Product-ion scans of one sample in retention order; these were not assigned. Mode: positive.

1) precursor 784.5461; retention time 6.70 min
> 30 %: 122.0649, 194.9797. 5–30 %: 123.0680, 617.4499, 595.4717, 557.4039, 555.4040, 311.2436, 558.4088, 124.0570, 125.0618, 118.0886.

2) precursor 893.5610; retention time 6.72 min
> 30 %: 539.2380, 540.2433. 5–30 %: 893.5572, 615.2551, 616.2604, 541.2458. ≤ 5 %: 583.2326, 542.2186, 538.2365.

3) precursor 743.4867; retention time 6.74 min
> 30 %: 194.9806. 5–30 %: 549.4807, 550.4811, 741.4655, 80.0100, 141.1009, 322.1718, 313.2584, 607.3966.

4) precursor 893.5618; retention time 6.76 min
> 30 %: 539.2392, 540.2401. 5–30 %: 615.2582, 893.5609, 616.2621, 541.2429. ≤ 5 %: 614.2543, 538.2284, 583.2259, 617.2609.

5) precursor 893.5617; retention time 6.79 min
> 30 %: 539.2394, 540.2418. 5–30 %: 615.2595, 893.5615, 616.2585, 541.2452. ≤ 5 %: 614.2480, 542.2234, 555.2387, 617.2648, 538.2222, 583.2202.

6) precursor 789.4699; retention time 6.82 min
> 30 %: 194.9799. 5–30 %: 617.4488, 789.4705, 618.4639, 124.0560, 595.4689. ≤ 5 %: 122.0636, 311.2452, 551.3210, 663.4557, 496.2591, 552.3406, 607.3823, 495.2691, 121.0700, 471.2095, 608.4119, 123.0097, 597.4872.

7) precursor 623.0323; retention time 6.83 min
> 30 %: 623.0309, 540.0042, 477.9815. 5–30 %: 475.9859, 413.9751, 455.9792, 558.0184, 393.9600, 331.9461, 541.0091, 478.9839, 289.9241, 415.9676, 333.9346, 291.9233, 352.9380, 621.4222, 373.9572, 457.9821, 195.0754, 251.1131, 354.9264, 287.9379, 253.0848, 195.0469, 621.1600, 559.0293, 337.1485. ≤ 5 %: 560.0164, 309.1590.

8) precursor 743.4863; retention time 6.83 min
> 30 %: 194.9810. 5–30 %: 549.4857, 743.4768, 741.4757, 550.4922, 431.2094, 495.2615, 608.4006, 571.4693, 551.3273, 663.4615, 547.4764. ≤ 5 %: 195.9892, 253.0812, 496.2616, 548.4777, 80.0107, 552.3286, 95.0521, 138.0302, 142.9107, 209.0588, 613.5205.

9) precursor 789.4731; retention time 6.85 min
> 30 %: 194.9801. 5–30 %: 617.4507, 124.0550, 789.4688, 495.2656, 607.3884, 195.9832, 551.3256, 618.4633, 311.2463, 122.0647, 596.4756, 595.4736, 125.0603, 552.3282. ≤ 5 %: 176.9694, 663.4528, 367.1655, 117.0395, 95.0512, 365.2264, 192.9699, 504.3773, 427.1832.

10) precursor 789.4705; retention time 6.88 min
> 30 %: 194.9816. 5–30 %: 789.4686, 617.4551, 124.0569, 663.4490, 551.3232, 618.4504, 595.4863, 608.4070. ≤ 5 %: 495.2667, 122.0662, 176.9686, 607.3843, 311.2433, 125.0611, 552.3367, 665.4708, 313.2488, 221.0951, 71.0104, 325.1909.

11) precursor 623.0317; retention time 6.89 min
> 30 %: 623.0312, 540.0021, 558.0158. 5–30 %: 393.9645, 475.9899, 413.9687, 477.9839, 331.9426, 559.0151, 415.9680, 541.0059, 391.9663, 289.9253, 353.9462, 287.9341, 621.4103, 455.9828, 435.9754, 494.0027, 268.9153, 193.0579, 137.0281, 311.9362, 457.9802, 520.0018, 478.9629, 313.1492, 209.0603, 353.1429, 291.9169, 181.0592, 581.9238.

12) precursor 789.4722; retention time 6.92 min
> 30 %: 194.9802. 5–30 %: 617.4563, 124.0557, 789.4751, 495.2637, 618.4543, 607.3845, 595.4734, 664.4617, 311.2473. ≤ 5 %: 195.9838, 127.0922, 122.0680, 608.3959, 71.0472, 619.4540, 192.9583, 487.2321, 465.2321, 551.3328, 184.0546, 663.4349, 196.9839, 443.1894, 496.2775, 145.0737, 548.4695.

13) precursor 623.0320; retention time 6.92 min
> 30 %: 540.0020, 623.0319, 477.9874. 5–30 %: 393.9605, 455.9839, 558.0131, 415.9641, 475.9902, 413.9696, 541.0033, 373.9600, 253.0876, 457.9695, 333.9379, 125.9614, 354.9250, 478.9809, 621.4167, 316.9260, 287.9336, 165.0645, 309.9341, 336.9390, 353.9395, 204.9552, 414.9483, 269.1226, 349.9571. ≤ 5 %: 395.9571, 620.4442.

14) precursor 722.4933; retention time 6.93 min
> 30 %: 551.3275, 685.4390, 495.2635, 607.3889, 608.3912. 5–30 %: 552.3292, 663.4573, 439.1993, 496.2648, 686.4385, 549.4847, 664.4540, 440.1980, 550.4919, 194.9803, 609.4041. ≤ 5 %: 383.1295, 497.2727, 237.2025, 665.4583, 548.4647, 547.4776, 720.4784, 311.2477, 239.2182, 285.1056.

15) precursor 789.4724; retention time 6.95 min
> 30 %: 194.9803. 5–30 %: 617.4503, 124.0547, 789.4687, 618.4522, 195.9858, 663.4545, 608.4031, 607.3906, 552.3362. ≤ 5 %: 551.3345, 176.9688, 495.2589, 595.4708, 553.3263, 123.0095, 223.0737, 427.2360, 619.4491, 313.2668, 127.0925, 111.0461, 619.3804, 122.0642, 164.0559, 664.4593, 787.5523, 211.0713.

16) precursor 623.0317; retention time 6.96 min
> 30 %: 540.0042, 623.0297, 477.9839, 558.0098. 5–30 %: 475.9905, 393.9622, 413.9688, 541.0071, 287.9326, 621.4068, 331.9417, 353.9462, 455.9852, 123.0082, 620.6165, 204.9557, 245.9174, 289.8659, 246.9037, 290.9119, 251.0703, 251.1075, 311.9326, 354.9243, 560.0370. ≤ 5 %: 415.9615, 97.0306, 414.9480, 195.0701, 332.9269, 293.1167, 351.9439, 363.1698, 416.9540, 620.4351, 247.9173.

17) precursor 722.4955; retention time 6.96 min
> 30 %: 551.3261, 685.4380, 495.2615, 607.3896, 663.4566, 608.3961. 5–30 %: 552.3315, 496.2682, 686.4338, 439.1962, 664.4549, 549.4835, 609.4012, 547.4728, 440.1950, 553.3270, 550.4871. ≤ 5 %: 194.9800, 311.2478, 179.0876, 497.2759, 423.1960, 313.2625, 403.1903, 137.0697, 665.4754, 551.4889.

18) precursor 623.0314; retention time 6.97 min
> 30 %: 623.0301, 540.0025, 477.9857. 5–30 %: 558.0149, 455.9814, 475.9879, 393.9623, 413.9633, 287.9313, 541.0070, 269.9206, 559.0214, 247.9142, 415.9635, 331.9381, 351.9494, 478.9922, 371.9648, 457.9841, 311.9324, 251.1112, 539.9408, 621.4340, 311.9991, 375.9420. ≤ 5 %: 373.9577, 123.0094, 352.9352, 110.9736.

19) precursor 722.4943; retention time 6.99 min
> 30 %: 685.4390, 551.3286, 495.2617, 607.3906, 552.3310, 496.2669, 663.4560. 5–30 %: 439.1961, 686.4378, 608.3945, 664.4613, 549.4866, 553.3308, 547.4650, 548.4663, 440.1922, 609.4085, 311.1358, 109.0662, 665.4595. ≤ 5 %: 363.1619, 291.1502, 550.4905, 237.1999, 383.1243, 123.0096, 497.2702, 554.3420, 415.2139, 195.0756, 235.1119.

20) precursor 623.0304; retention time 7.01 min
> 30 %: 540.0029, 623.0286, 477.9824, 558.0180. 5–30 %: 393.9592, 455.9761, 413.9758, 475.9904, 351.9424, 621.4240, 289.9304, 559.0078, 215.0158, 237.0990, 540.9980, 619.4363, 415.9709, 542.0087, 457.9687, 237.1252, 323.1468, 287.9362, 181.0602, 414.9534, 309.1521, 391.9694, 309.1177, 319.1370, 375.2310.

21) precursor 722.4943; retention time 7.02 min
> 30 %: 495.2623, 551.3251, 685.4366, 607.3915, 552.3305. 5–30 %: 663.4539, 608.3914, 686.4451, 664.4579, 549.4819, 496.2672, 439.1990, 550.4922, 553.3343, 609.3979, 237.0929, 497.2720. ≤ 5 %: 363.1697, 311.2458, 197.0568, 383.1349, 440.1945, 381.1745, 123.0113, 550.4467, 247.1526, 313.2637, 179.0817, 137.0279.

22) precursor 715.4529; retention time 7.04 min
> 30 %: 194.9812. 5–30 %: 521.4509, 715.4473, 545.4537, 195.9826, 522.4570, 543.4424. ≤ 5 %: 547.4695, 311.2388, 548.4766, 327.1339, 95.0496, 487.2310, 520.4327, 546.4348, 239.2169, 176.9644, 713.4321, 195.0831, 616.4645, 237.0907, 712.6350.

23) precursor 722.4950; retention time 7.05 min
> 30 %: 685.4381, 607.3923, 495.2593, 551.3287. 5–30 %: 552.3311, 686.4423, 663.4575, 496.2664, 549.4910, 608.3967, 439.1988, 664.4645, 553.3351, 550.4931, 609.3988. ≤ 5 %: 665.4565, 415.2143, 685.3500, 547.4672, 311.2495, 95.0502, 279.1010, 341.1829, 395.1879, 421.2383, 440.2040, 153.0275, 435.1711, 533.4456, 548.4808, 127.1235, 313.2626, 194.9771.

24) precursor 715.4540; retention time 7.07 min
> 30 %: 194.9810. 5–30 %: 715.4507, 521.4517, 522.4578, 543.4380. ≤ 5 %: 195.9853, 237.1988, 545.4557, 109.0686, 405.1860, 311.2446, 523.4589, 83.0469, 224.0824, 137.1027, 139.0809, 387.1801, 192.9612, 179.0788, 176.9678, 313.1402.

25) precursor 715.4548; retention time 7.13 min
> 30 %: 194.9803. 5–30 %: 715.4560, 521.4524, 545.4517, 176.9716, 522.4593. ≤ 5 %: 543.4350, 237.2084, 137.0279, 399.1894, 713.4177, 195.9833, 211.1828, 547.4732, 153.1000, 387.1831, 111.0483, 387.2218, 544.4532, 123.0089, 311.1291.

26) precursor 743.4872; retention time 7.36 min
> 30 %: 194.9809. 5–30 %: 743.4833, 549.4860, 547.4621, 311.2438, 571.4648, 741.4678, 663.4523. ≤ 5 %: 572.4687, 495.2574, 551.3275, 550.5142, 413.2016, 548.4731, 431.2149, 425.2148, 439.2342, 607.4051, 123.0848, 195.9832, 550.4760, 137.1033, 237.2027, 135.0899, 439.1904, 235.1081, 381.1731.

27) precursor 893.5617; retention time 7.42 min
> 30 %: 539.2376. 5–30 %: 615.2550, 540.2433, 893.5587, 616.2576, 541.2410. ≤ 5 %: 617.2587, 584.2314, 267.1348.

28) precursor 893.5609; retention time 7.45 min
> 30 %: 539.2393, 540.2432. 5–30 %: 893.5645, 615.2606, 541.2436, 616.2649, 583.2281, 538.2252. ≤ 5 %: 425.2036, 617.2646, 614.2420, 542.2216, 385.1732.

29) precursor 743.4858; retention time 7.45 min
> 30 %: 194.9807. 5–30 %: 547.4639, 743.4907, 549.4821, 569.4560, 571.4596. ≤ 5 %: 195.9839, 176.9704, 196.9845, 550.4891, 548.4796, 195.0733, 607.3859, 237.2042, 495.2624, 487.2475, 551.4865, 335.1637, 416.2163, 81.0317, 741.4611, 551.3347.

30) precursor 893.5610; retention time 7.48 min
> 30 %: 539.2388, 893.5603, 615.2578, 540.2427. 5–30 %: 616.2617, 541.2433, 614.2469. ≤ 5 %: 583.2436, 538.2355, 181.0557, 369.1838, 539.3768, 511.2480.

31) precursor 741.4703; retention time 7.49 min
> 30 %: 194.9806. 5–30 %: 547.4705, 549.4836, 738.4334, 741.4765, 176.9683, 550.4893. ≤ 5 %: 198.9512, 325.1507, 195.0790, 135.0853, 548.4778, 443.2148, 195.9836, 571.4728, 567.4474, 545.4591, 739.4590, 208.0850, 369.1896, 487.2366.

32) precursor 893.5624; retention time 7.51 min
> 30 %: 539.2391, 615.2571, 540.2419. 5–30 %: 893.5703, 616.2606, 614.2484, 541.2405. ≤ 5 %: 617.2648, 583.2352, 579.2413, 195.0814, 555.2418.

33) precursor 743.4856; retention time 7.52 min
> 30 %: 194.9803. 5–30 %: 741.4668, 547.4683, 743.4812, 549.4865, 550.4973. ≤ 5 %: 431.2118, 548.4748, 237.2030, 399.1919, 571.4664, 521.4381, 195.9834, 569.4520, 551.4991, 741.6171, 176.9717, 607.3939, 551.2455, 741.4026.

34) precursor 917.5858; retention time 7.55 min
> 30 %: 917.5844, 639.2806, 579.2599, 625.2240, 640.2858. 5–30 %: 580.2603, 565.2379, 521.2504, 857.5561, 552.2685, 858.5637, 566.2454, 643.2347, 903.5224, 503.2483, 567.2440, 581.2595, 553.2693, 830.5750, 607.2511, 626.2296, 480.2380, 799.5555, 642.2202, 644.2322, 593.2086, 859.5670.

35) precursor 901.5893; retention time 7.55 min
> 30 %: 591.2589, 901.5868, 623.2881. 5–30 %: 870.5634, 592.2612, 871.5740, 563.2644, 624.2959, 531.2489, 622.2903, 593.2673, 559.2330, 869.5684, 532.2479, 515.2338, 519.2504, 564.2623. ≤ 5 %: 237.0874, 341.1458.

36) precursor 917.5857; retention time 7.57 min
> 30 %: 639.2802, 917.5853, 625.2206, 579.2562. 5–30 %: 580.2643, 640.2880, 643.2385, 565.2418, 607.2518, 552.2697, 503.2391, 626.2212, 857.5642, 521.2583, 858.5696, 608.2518, 566.2574, 903.5162, 642.2260, 581.2477, 553.2962, 327.1238, 547.2318, 505.2512, 480.2753, 799.5636, 567.2400. ≤ 5 %: 800.5818.

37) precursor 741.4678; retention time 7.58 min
> 30 %: 194.9809. 5–30 %: 741.4722, 547.4764, 549.4815, 571.4623, 198.9519, 195.9835. ≤ 5 %: 176.9653, 738.4401, 237.2070, 545.4579, 423.2243, 739.4673, 548.4714, 570.4570, 551.3340, 192.9708, 607.3975, 495.2547, 567.4307, 80.0109, 95.0528, 123.0844, 184.0431, 409.2018, 121.0724, 365.1812.

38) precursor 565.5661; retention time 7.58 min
> 30 %: 282.2643, 310.2977. 5–30 %: 327.3245, 283.2689, 311.3037, 281.2774, 299.2879, 309.3114, 328.3327. ≤ 5 %: 123.0107, 237.0916, 284.2770, 563.4045.

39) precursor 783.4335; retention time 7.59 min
> 30 %: 783.4363, 122.0647, 555.2171. 5–30 %: 559.4285, 781.4299, 556.2148, 329.0191, 495.2646, 124.0577, 123.0104, 608.3964, 325.2218. ≤ 5 %: 425.2106, 483.2572, 381.2174, 311.1354, 561.4520, 607.3744, 663.4437, 123.0673.

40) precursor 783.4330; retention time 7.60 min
> 30 %: 783.4340, 122.0645. 5–30 %: 555.2214, 556.2159, 781.4301, 551.3136, 495.2591, 607.3857, 273.1671, 560.4446. ≤ 5 %: 123.0611, 553.2208, 193.0569, 239.0732, 453.2845, 595.4731, 369.1803, 561.4451, 395.1619, 123.0073.

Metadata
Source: Pseudo-nitzschia multistriata
Mass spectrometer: impact HD
Material: cells (endometabolome)
Dataset: Pseudo-nitzschia multistriata
Tags: Pseudo-nitzschia, Natural Products, Endometabolome, Exometabolome
Repository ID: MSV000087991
